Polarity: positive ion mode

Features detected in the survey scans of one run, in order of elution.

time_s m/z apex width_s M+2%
1092 399.769 1.7e1 11 -
1092 100.967 1.0e1 8 -
1092 313.918 8.1e0 7 -
1094 404.776 1.9e1 12 -
1094 246.876 1.7e1 13 -
1094 111.976 1.2e1 9 -
1096 126.976 1.5e1 8 -
1096 440.793 1.2e1 9 -
1097 546.690 1.7e1 12 -
1097 143.005 1.5e1 10 -
1098 253.878 1.8e1 6 -
1098 179.006 1.0e1 14 -
1098 337.845 9.3e0 5 -
1100 291.843 2.0e1 8 -
1100 549.691 1.7e1 5 -
1100 163.948 1.3e1 13 -
1101 259.871 2.0e1 18 -
1101 265.878 1.8e1 12 -
1101 713.605 8.1e0 10 -
1102 440.786 1.4e1 8 -
1102 565.684 1.0e1 12 -
1103 448.800 1.3e1 5 -
1103 343.835 7.1e0 7 -
1104 383.861 1.7e1 8 -
1104 380.868 1.7e1 4 -
1104 147.957 1.5e1 5 -
1104 386.862 1.5e1 15 -
1104 341.840 1.3e1 6 -
1104 124.966 1.2e1 8 -
1104 642.627 7.1e0 12 -
1105 450.800 1.2e1 6 -
1105 429.763 8.1e0 9 -
1107 442.787 1.4e1 9 -
1107 379.877 1.3e1 13 -
1107 179.003 1.1e1 8 -
1108 403.768 1.9e1 8 -
1108 332.872 1.1e1 18 -
1108 103.968 1.1e1 26 -
1108 163.951 8.1e0 4 -
1109 328.868 6.3e0 7 -
1109 348.913 5.1e0 9 -
1110 126.979 1.4e1 13 -
1110 584.681 7.1e0 6 -
1110 155.980 6.1e0 5 -
1111 100.966 1.7e1 16 -
1111 163.980 7.1e0 8 -
1112 147.960 1.6e1 9 -
1112 261.868 1.0e1 13 -
1112 110.987 6.1e0 9 -
1112 117.991 5.1e0 9 -
1113 383.869 1.4e1 14 -
1113 139.973 1.4e1 16 -
1113 236.957 1.0e1 9 -
1114 281.067 1.7e1 12 -
1114 114.961 1.3e1 12 -
1114 385.873 9.3e0 9 -
1114 102.972 7.4e0 7 -
1114 153.971 6.1e0 11 -
1115 112.966 1.5e1 14 -
1115 665.628 8.1e0 5 -
1115 395.784 4.1e0 8 -
1116 438.792 8.1e0 9 -
1116 439.789 6.4e0 7 -
1116 586.653 3.7e0 10 -
1117 147.964 1.8e1 15 -
1119 159.976 1.3e1 7 -
1119 100.970 1.2e1 8 -
1120 258.885 1.5e1 7 -
1120 108.965 7.1e0 8 -
1120 153.136 5.1e0 9 -
1121 301.871 1.0e1 10 -
1121 110.980 6.1e0 5 -
1121 488.749 6.1e0 8 -
1122 281.072 1.7e1 18 -
1122 117.988 8.1e0 19 -
1122 635.655 3.0e0 8 -
1123 291.848 1.6e1 8 -
1123 380.866 1.2e1 11 -
1123 548.710 7.0e0 5 -
1123 183.979 5.2e0 10 -
1123 331.852 5.1e0 9 -
1124 179.000 1.1e1 8 -
1125 385.852 1.3e1 7 -
1125 156.973 1.1e1 12 -
1126 163.953 1.4e1 9 -
1126 116.966 1.4e1 5 -
1126 146.961 1.3e1 5 -
1126 485.748 5.1e0 7 -
1127 108.971 1.1e1 14 -
1127 339.841 1.1e1 18 -
1127 552.702 1.0e1 11 -
1128 444.784 8.1e0 11 -
1128 224.006 8.1e0 14 -
1129 223.078 1.5e1 13 -
1129 272.885 1.1e1 6 -
1131 159.974 1.2e1 16 -
1131 326.869 7.1e0 8 -
1131 112.959 5.3e0 11 -
1131 599.704 4.1e0 8 -
1133 125.977 1.9e1 9 -
